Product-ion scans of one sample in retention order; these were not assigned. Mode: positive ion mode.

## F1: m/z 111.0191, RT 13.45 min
- '111.0202','0.02'
- '109.0191','0.03'
- '108.0176','0.02'
- '106.0123','0.04'
- '100.0115','0.04'
- '99.9464','0.05'
- '99.0114','0.36'
- '98.0042','0.03'
- '97.0088','0.13'
- '96.0085','0.28'
- '90.0067','0.03'
- '89.0010','0.03'
- '88.0031','0.19'
- '87.0033','1.00'
- '82.9960','0.09'
- '78.9989','0.06'
- '77.9977','0.27'

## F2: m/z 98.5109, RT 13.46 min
- '97.0090','0.28'
- '96.0076','0.54'
- '95.0128','0.03'
- '93.0027','0.04'
- '90.9453','0.05'
- '90.0057','0.03'
- '89.0016','0.03'
- '88.0044','0.17'
- '87.1012','0.05'
- '87.0033','1.00'
- '86.9800','0.04'
- '86.0040','0.10'
- '83.9976','0.10'
- '82.9969','0.06'
- '81.0661','0.03'
- '78.9985','0.12'
- '77.9978','0.17'
- '74.9381','0.04'

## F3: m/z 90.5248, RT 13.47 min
- '88.0214','0.03'
- '88.0038','0.14'
- '87.0029','1.00'
- '82.9959','0.10'
- '79.0170','0.02'
- '78.9985','0.05'
- '77.9975','0.26'

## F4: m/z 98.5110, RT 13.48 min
- '97.0072','0.10'
- '96.0079','0.38'
- '95.0124','0.04'
- '94.0594','0.02'
- '90.9258','0.03'
- '90.0134','0.03'
- '88.9979','0.09'
- '88.0029','0.12'
- '87.0035','1.00'
- '86.0044','0.08'
- '82.9969','0.06'
- '78.9975','0.05'
- '77.9982','0.17'
- '76.9982','0.02'

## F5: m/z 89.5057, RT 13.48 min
- '87.0031','1.00'
- '86.0064','0.07'
- '82.9961','0.06'
- '77.9980','0.33'
- '77.0003','0.04'

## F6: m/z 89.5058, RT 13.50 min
- '88.0035','0.03'
- '87.0030','1.00'
- '86.0051','0.03'
- '82.9952','0.07'
- '77.9977','0.25'

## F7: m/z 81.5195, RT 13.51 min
- '79.0167','1.00'
- '77.9970','0.03'
- '77.0180','0.04'
- '76.9972','0.03'

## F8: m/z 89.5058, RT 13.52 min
- '88.0038','0.03'
- '87.0029','1.00'
- '86.0049','0.06'
- '82.9954','0.04'
- '77.9976','0.24'

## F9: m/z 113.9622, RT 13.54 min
- '113.9621','1.00'
- '112.0281','0.01'
- '108.9553','0.05'
- '105.9359','0.01'
- '103.9424','0.01'
- '102.0091','0.01'
- '101.1055','0.01'
- '100.9640','0.01'
- '100.9424','0.10'
- '90.9461','0.24'
- '90.0007','0.03'
- '89.9615','0.01'

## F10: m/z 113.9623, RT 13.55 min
- '113.9616','1.00'
- '111.0321','0.01'
- '111.0127','0.01'
- '108.9561','0.03'
- '104.0110','0.01'
- '103.9363','0.01'
- '102.0811','0.01'
- '100.9417','0.11'
- '100.0106','0.01'
- '99.9516','0.01'
- '99.0046','0.01'
- '94.9964','0.01'
- '91.0166','0.01'
- '90.9977','0.01'
- '90.9466','0.18'
- '89.9998','0.03'
- '88.9398','0.01'

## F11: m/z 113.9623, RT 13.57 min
- '113.9621','1.00'
- '108.9550','0.03'
- '108.0097','0.01'
- '103.9483','0.01'
- '103.0082','0.01'
- '102.9885','0.01'
- '102.0355','0.01'
- '102.0058','0.01'
- '100.9859','0.01'
- '100.9418','0.11'
- '99.0208','0.01'
- '99.0047','0.01'
- '97.0762','0.01'
- '93.0039','0.01'
- '90.9462','0.20'
- '90.0003','0.01'
- '89.9612','0.01'
- '85.9894','0.01'

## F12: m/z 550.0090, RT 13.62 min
- '539.0077','0.03'
- '538.4992','0.07'
- '537.5073','0.04'
- '537.0031','0.04'
- '528.5038','0.03'
- '527.9952','0.10'
- '527.4944','0.22'
- '526.9921','1.00'
- '526.0002','0.03'
- '517.9918','0.03'
- '480.8999','0.02'
- '470.9800','0.04'
- '229.9180','0.02'
- '133.9694','0.07'
- '115.9581','0.17'
- '113.9640','0.02'
- '74.9318','0.03'

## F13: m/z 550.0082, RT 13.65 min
- '538.9998','0.03'
- '538.5005','0.12'
- '537.0055','0.02'
- '528.9951','0.03'
- '527.9968','0.07'
- '527.4918','0.22'
- '526.9911','1.00'
- '526.4990','0.02'
- '525.9930','0.05'
- '517.9840','0.03'
- '470.9823','0.04'
- '133.9676','0.07'
- '115.9584','0.18'

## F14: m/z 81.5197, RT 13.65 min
- '79.1031','0.02'
- '79.0170','1.00'
- '75.0095','0.03'

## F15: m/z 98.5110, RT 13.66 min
- '97.0062','0.03'
- '96.0075','0.40'
- '95.0082','0.02'
- '90.9880','0.02'
- '90.9458','0.04'
- '89.0014','0.04'
- '88.0037','0.06'
- '87.0035','1.00'
- '86.0047','0.07'
- '82.9962','0.05'
- '77.9980','0.27'

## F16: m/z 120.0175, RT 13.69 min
- '117.0144','0.08'
- '113.9641','0.29'
- '112.9828','0.11'
- '111.9664','0.44'
- '111.0210','0.08'
- '110.9836','0.07'
- '109.0039','0.26'
- '108.9889','0.14'
- '108.0133','1.00'
- '105.0157','0.10'
- '100.0102','0.15'
- '97.9897','0.11'
- '97.9450','0.07'
- '97.0127','0.25'
- '89.9636','0.07'
- '88.9509','0.09'

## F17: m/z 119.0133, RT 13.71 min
- '117.0142','0.17'
- '113.9586','0.27'
- '112.9770','0.21'
- '110.9804','0.16'
- '108.0103','1.00'
- '104.9366','0.14'
- '102.0187','0.12'
- '99.0093','0.23'
- '97.0105','0.18'
- '94.9398','0.07'
- '94.0118','0.18'
- '90.8998','0.16'
- '76.9316','0.27'

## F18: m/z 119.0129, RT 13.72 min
- '117.0438','0.21'
- '113.9782','0.09'
- '113.9598','0.14'
- '112.9814','0.28'
- '108.0140','1.00'
- '107.0205','0.28'
- '104.9411','0.18'
- '99.9448','0.07'
- '99.0042','0.15'
- '98.0108','0.38'
- '90.9462','0.08'
- '90.9029','0.11'
- '85.9446','0.12'
- '76.9305','0.24'
- '75.9979','0.16'

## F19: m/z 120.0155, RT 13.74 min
- '117.9763','0.09'
- '114.9747','0.10'
- '113.9644','0.14'
- '111.9673','0.24'
- '110.0024','0.07'
- '108.0145','1.00'
- '102.0144','0.06'
- '100.0039','0.10'
- '99.0087','0.17'
- '97.9503','0.11'
- '90.8959','0.11'
- '89.9636','0.08'
- '78.9282','0.07'

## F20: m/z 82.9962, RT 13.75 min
- '82.9969','0.31'
- '79.0166','0.39'
- '77.9976','1.00'
- '77.0140','0.17'

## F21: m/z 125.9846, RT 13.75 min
- '125.9836','0.10'
- '124.0329','0.14'
- '117.9237','0.05'
- '116.9730','0.13'
- '115.9657','0.30'
- '115.9426','0.43'
- '115.0219','0.11'
- '114.0189','0.06'
- '112.9501','0.04'
- '111.9685','0.06'
- '102.9685','0.07'
- '102.9507','0.09'
- '101.0015','0.08'
- '99.9477','0.06'
- '90.9242','0.06'
- '84.9591','1.00'
- '84.0454','0.05'
- '79.0348','0.08'

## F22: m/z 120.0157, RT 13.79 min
- '118.0233','0.09'
- '117.0165','0.27'
- '114.9656','0.08'
- '113.9612','0.18'
- '113.0398','0.05'
- '112.9796','0.41'
- '111.9670','0.32'
- '109.0133','0.16'
- '108.9599','0.10'
- '108.0145','1.00'
- '100.9540','0.11'
- '97.0185','0.11'
- '96.0104','0.30'
- '89.9577','0.11'
- '87.0027','0.12'

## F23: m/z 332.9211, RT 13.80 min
- '325.9394','0.22'
- '309.9109','0.55'
- '309.8914','0.45'
- '308.9025','0.39'
- '307.9120','0.32'
- '292.8958','0.22'
- '291.8877','0.25'
- '281.9112','1.00'
- '267.8980','0.25'
- '265.9013','0.27'
- '263.8992','0.62'
- '254.8871','0.24'
- '245.8872','0.39'
- '236.8805','0.24'
- '222.8983','0.33'
- '218.8666','0.38'
- '190.8780','0.20'
- '187.8785','0.23'

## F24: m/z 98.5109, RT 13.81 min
- '96.9997','0.03'
- '96.0085','0.28'
- '90.9448','0.03'
- '90.0063','0.03'
- '89.0033','0.02'
- '87.0029','1.00'
- '86.0061','0.12'
- '82.9968','0.06'
- '82.8669','0.02'
- '77.9977','0.26'

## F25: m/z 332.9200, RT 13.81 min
- '330.2244','0.23'
- '310.8971','0.25'
- '309.9071','1.00'
- '308.9008','0.40'
- '304.9336','0.20'
- '292.8910','0.20'
- '291.8950','0.40'
- '285.0591','0.22'
- '281.9173','0.31'
- '263.8994','0.41'
- '249.8840','0.29'
- '245.8856','0.57'
- '244.8588','0.23'
- '205.8884','0.21'
- '204.8893','0.20'
- '186.8754','0.29'
- '149.0564','0.20'
- '115.9471','0.24'

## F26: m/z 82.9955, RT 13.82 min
- '82.9932','0.20'
- '81.0132','0.39'
- '77.9988','1.00'
- '77.0137','0.21'
- '76.9990','0.66'

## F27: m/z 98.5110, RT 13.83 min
- '97.0098','0.06'
- '96.0088','0.40'
- '95.0074','0.02'
- '92.0014','0.03'
- '90.9419','0.02'
- '88.0033','0.04'
- '87.0518','0.02'
- '87.0032','1.00'
- '86.0057','0.11'
- '82.9957','0.07'
- '79.9961','0.02'
- '77.9978','0.36'

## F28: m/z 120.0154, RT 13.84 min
- '118.0188','0.08'
- '117.0138','0.08'
- '114.9639','0.07'
- '113.9614','0.23'
- '113.8992','0.13'
- '112.9762','0.17'
- '111.9682','0.49'
- '109.9431','0.04'
- '109.0143','0.19'
- '108.9133','0.09'
- '108.0135','1.00'
- '107.9416','0.06'
- '99.0111','0.22'
- '91.9960','0.10'
- '89.0141','0.09'
- '88.9533','0.07'
- '79.9391','0.05'
- '77.9968','0.12'

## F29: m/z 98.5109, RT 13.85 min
- '96.0081','0.45'
- '95.0090','0.06'
- '94.9881','0.03'
- '91.9990','0.03'
- '89.0068','0.05'
- '88.0049','0.10'
- '87.0025','1.00'
- '86.0050','0.12'
- '82.9954','0.18'
- '77.9983','0.29'
- '77.0003','0.06'

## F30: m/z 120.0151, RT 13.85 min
- '117.0114','0.36'
- '114.9772','0.05'
- '113.9621','0.26'
- '113.9445','0.06'
- '112.9678','0.07'
- '111.9666','0.48'
- '109.9580','0.06'
- '109.0327','0.14'
- '108.0135','1.00'
- '107.9457','0.06'
- '100.9379','0.10'
- '99.9560','0.04'
- '99.0096','0.21'
- '98.9445','0.07'
- '97.9516','0.07'
- '96.0127','0.16'
- '90.9667','0.10'
- '87.0030','0.23'

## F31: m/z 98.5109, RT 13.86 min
- '96.0076','0.39'
- '88.0024','0.06'
- '87.0028','1.00'
- '86.0080','0.12'
- '82.9968','0.05'
- '77.9983','0.32'
- '77.0001','0.07'

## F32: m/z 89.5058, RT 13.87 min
- '87.0029','1.00'
- '86.0055','0.08'
- '82.9959','0.05'
- '77.9975','0.34'

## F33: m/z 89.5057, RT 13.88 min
- '87.0030','1.00'
- '86.0054','0.07'
- '82.9957','0.06'
- '77.9976','0.29'

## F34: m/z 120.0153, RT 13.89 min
- '118.0118','0.14'
- '117.0118','0.04'
- '115.9333','0.08'
- '113.9674','0.14'
- '112.9774','0.14'
- '112.1105','0.11'
- '111.9679','0.15'
- '108.0149','1.00'
- '104.0499','0.08'
- '99.9433','0.06'
- '97.0151','0.11'
- '96.0091','0.37'
- '91.0518','0.07'
- '87.0041','0.10'

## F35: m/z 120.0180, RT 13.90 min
- '118.0117','0.11'
- '117.0152','0.12'
- '115.9619','0.09'
- '114.9622','0.19'
- '113.9768','0.16'
- '112.9751','0.17'
- '111.9661','0.17'
- '110.0137','0.09'
- '108.0140','1.00'
- '99.9466','0.07'
- '99.0083','0.48'
- '97.9525','0.21'
- '96.0096','0.12'
- '89.9578','0.08'
- '88.0024','0.14'
- '86.0081','0.15'
- '78.0728','0.15'
- '78.0616','0.09'

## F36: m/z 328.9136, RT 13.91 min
- '305.8986','0.19'
- '287.8876','0.20'
- '282.8826','0.90'
- '264.8743','1.00'
- '262.9186','0.35'
- '254.8857','0.39'
- '246.8591','0.33'
- '244.9003','0.17'
- '240.9058','0.22'
- '228.8748','0.17'
- '226.8972','0.25'
- '224.9020','0.16'
- '208.8837','0.36'
- '205.8687','0.16'
- '202.8706','0.27'
- '201.8601','0.17'
- '190.8719','0.43'
- '188.8784','0.21'

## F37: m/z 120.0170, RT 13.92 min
- '118.0221','0.11'
- '117.0159','0.05'
- '116.9615','0.04'
- '115.9497','0.06'
- '114.9629','0.08'
- '113.9612','0.31'
- '112.9759','0.04'
- '111.9666','0.31'
- '109.0186','0.04'
- '108.0138','1.00'
- '107.9446','0.06'
- '99.0049','0.18'
- '97.0122','0.06'
- '96.0102','0.23'
- '88.9515','0.10'
- '87.0050','0.07'
- '78.9836','0.04'
- '78.9285','0.04'

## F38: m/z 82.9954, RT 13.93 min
- '82.9943','0.05'
- '77.9980','1.00'
- '76.9935','0.06'

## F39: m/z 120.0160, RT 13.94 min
- '120.0139','0.14'
- '117.0160','0.11'
- '114.9667','0.17'
- '113.9876','0.10'
- '113.9606','0.49'
- '112.9789','0.33'
- '111.9652','0.35'
- '108.9183','0.08'
- '108.0124','1.00'
- '99.0089','0.09'
- '97.9317','0.14'
- '95.0068','0.13'
- '90.9455','0.06'
- '89.9608','0.09'
- '87.0432','0.09'
- '84.9312','0.06'
- '79.9403','0.08'
- '77.9984','0.26'

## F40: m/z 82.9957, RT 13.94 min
- '82.9991','0.06'
- '79.0150','0.07'
- '77.9974','1.00'
- '77.0006','0.07'

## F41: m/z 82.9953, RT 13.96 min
- '82.9959','0.12'
- '80.0339','0.13'
- '77.9975','1.00'

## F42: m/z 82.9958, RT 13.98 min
- '82.9959','0.31'
- '79.5177','0.12'
- '77.9973','1.00'

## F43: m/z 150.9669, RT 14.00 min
- '145.9909','0.10'
- '144.9844','0.10'
- '141.9503','0.18'
- '140.9498','1.00'
- '132.9645','0.16'
- '131.9680','0.08'
- '128.9805','0.15'
- '128.9511','0.09'
- '127.9327','0.08'
- '126.9711','0.31'
- '125.9341','0.06'
- '119.0161','0.10'
- '113.9645','0.19'
- '112.9492','0.07'
- '110.0079','0.07'
- '108.9593','0.08'
- '99.9437','0.07'
- '97.9665','0.10'

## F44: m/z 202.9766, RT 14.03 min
- '202.9741','0.19'
- '181.9877','0.21'
- '180.9711','0.14'
- '180.9318','0.12'
- '178.9622','0.27'
- '177.9820','0.15'
- '161.9662','0.24'
- '160.9639','1.00'
- '160.0165','0.13'
- '158.9859','0.25'
- '145.9217','0.12'
- '144.9908','0.12'
- '138.9615','0.12'
- '132.9649','0.32'
- '132.1053','0.12'
- '131.9608','0.30'
- '121.9658','0.44'
- '116.9705','0.21'

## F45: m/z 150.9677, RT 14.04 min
- '146.9736','0.13'
- '142.9662','0.10'
- '142.9526','0.11'
- '141.9502','0.31'
- '140.9485','1.00'
- '132.0082','0.09'
- '131.9506','0.10'
- '126.9712','0.38'
- '125.9335','0.09'
- '123.9480','0.12'
- '122.9634','0.13'
- '118.9841','0.15'
- '115.9623','0.13'
- '115.9437','0.16'
- '110.0062','0.09'
- '109.9617','0.15'
- '95.0845','0.15'
- '92.9030','0.11'

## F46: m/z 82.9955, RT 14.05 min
- '82.9970','0.20'
- '77.9980','1.00'

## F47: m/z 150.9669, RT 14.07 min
- '144.9796','0.08'
- '140.9737','0.12'
- '140.9485','1.00'
- '136.9613','0.08'
- '132.9601','0.20'
- '131.9796','0.16'
- '131.9497','0.13'
- '129.9517','0.10'
- '126.9698','0.42'
- '118.9375','0.12'
- '115.9649','0.07'
- '113.9416','0.10'
- '113.8792','0.11'
- '112.9529','0.10'
- '111.0905','0.09'
- '95.0048','0.10'
- '89.0583','0.13'
- '78.9507','0.10'

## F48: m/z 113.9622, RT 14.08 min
- '113.9628','1.00'
- '101.0087','0.01'
- '100.9417','0.10'
- '99.9610','0.01'
- '99.0054','0.02'
- '93.0052','0.01'
- '90.9463','0.19'
- '90.0052','0.02'
- '88.9713','0.01'
- '86.0608','0.01'

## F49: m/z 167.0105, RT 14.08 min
- '162.9994','0.07'
- '157.0178','0.06'
- '156.9918','0.06'
- '155.9750','0.08'
- '143.9960','0.15'
- '143.9581','0.09'
- '142.9765','0.09'
- '126.0477','0.13'
- '125.9837','0.43'
- '125.0881','0.08'
- '124.0808','0.06'
- '120.0756','0.06'
- '118.1221','0.11'
- '110.9529','0.10'
- '109.0929','0.06'
- '101.9483','0.08'
- '99.9470','0.07'
- '84.9573','1.00'

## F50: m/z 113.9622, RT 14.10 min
- '113.9618','1.00'
- '102.0088','0.02'
- '101.9425','0.01'
- '100.9404','0.10'
- '90.9990','0.02'
- '90.9462','0.21'
- '90.0018','0.01'
- '86.9981','0.02'
- '85.9266','0.01'

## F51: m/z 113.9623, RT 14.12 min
- '113.9626','1.00'
- '103.0087','0.04'
- '102.9584','0.01'
- '100.9922','0.01'
- '100.9403','0.17'
- '97.9682','0.04'
- '93.0633','0.02'
- '90.9467','0.41'
- '88.9985','0.02'
- '85.0745','0.02'

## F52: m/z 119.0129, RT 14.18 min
- '116.0650','0.77'
- '114.0180','0.66'
- '107.9547','1.00'
- '99.0031','0.50'
- '94.9418','0.86'
- '90.9049','0.39'
- '85.9449','0.57'
- '76.9327','0.80'

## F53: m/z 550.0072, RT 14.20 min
- '541.0001','0.08'
- '539.9946','0.06'
- '539.4940','0.07'
- '538.5060','0.11'
- '538.4376','0.05'
- '528.9762','0.08'
- '528.4933','0.13'
- '527.9900','0.21'
- '527.4916','0.21'
- '526.9908','1.00'
- '523.9546','0.05'
- '453.9514','0.05'
- '433.9404','0.07'
- '247.9329','0.07'
- '212.9127','0.05'
- '133.9701','0.13'
- '117.9572','0.08'
- '115.9573','0.28'

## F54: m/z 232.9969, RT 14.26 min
- '224.8768','0.13'
- '209.9820','0.35'
- '208.9553','0.13'
- '192.9779','0.22'
- '192.9476','0.21'
- '191.9688','1.00'
- '190.9905','0.26'
- '174.9751','0.19'
- '173.9575','0.19'
- '172.9742','0.13'
- '171.9765','0.18'
- '163.0307','0.12'
- '162.8768','0.12'
- '152.9330','0.15'
- '149.9413','0.24'
- '142.9509','0.13'
- '132.9581','0.32'
- '130.9645','0.24'

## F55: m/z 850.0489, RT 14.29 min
- '850.0516','0.41'
- '809.0154','0.28'
- '807.9975','1.00'
- '678.1952','0.07'
- '676.9937','0.07'
- '675.9909','0.14'
- '655.9780','0.17'
- '625.8639','0.07'
- '564.9890','0.06'
- '563.9745','0.14'
- '514.1273','0.07'
- '482.6541','0.07'
- '480.0085','0.06'
- '460.9703','0.07'
- '411.9348','0.12'
- '319.9388','0.07'
- '317.9416','0.08'
- '236.9556','0.09'

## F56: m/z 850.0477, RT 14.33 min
- '850.0428','0.35'
- '845.7448','0.04'
- '808.9927','0.12'
- '808.2413','0.04'
- '807.9976','1.00'
- '775.4400','0.05'
- '713.4392','0.04'
- '694.7050','0.05'
- '675.9740','0.06'
- '655.9697','0.06'
- '654.7761','0.04'
- '654.4616','0.04'
- '636.9774','0.04'
- '563.9725','0.04'
- '470.1274','0.04'
- '449.9103','0.04'
- '400.2879','0.05'
- '90.9784','0.05'

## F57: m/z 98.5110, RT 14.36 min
- '96.0045','0.15'
- '87.0021','1.00'
- '77.9968','0.16'

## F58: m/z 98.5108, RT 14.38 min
- '95.0127','0.42'
- '87.0027','1.00'
- '82.9945','0.22'
- '81.0511','0.27'

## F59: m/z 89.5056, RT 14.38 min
- '87.0026','1.00'
- '86.9816','0.05'
- '86.0051','0.14'
- '84.9955','0.02'
- '82.9972','0.04'
- '77.9952','0.02'

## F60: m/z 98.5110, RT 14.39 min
- '96.0087','1.00'
- '90.9459','0.47'
- '87.0017','0.84'

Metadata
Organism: Mus musculus
Acquired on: Bruker impact HD (Q-TOF)
Study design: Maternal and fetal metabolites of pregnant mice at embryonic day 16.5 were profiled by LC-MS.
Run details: time: embryonic day 16.5
Project: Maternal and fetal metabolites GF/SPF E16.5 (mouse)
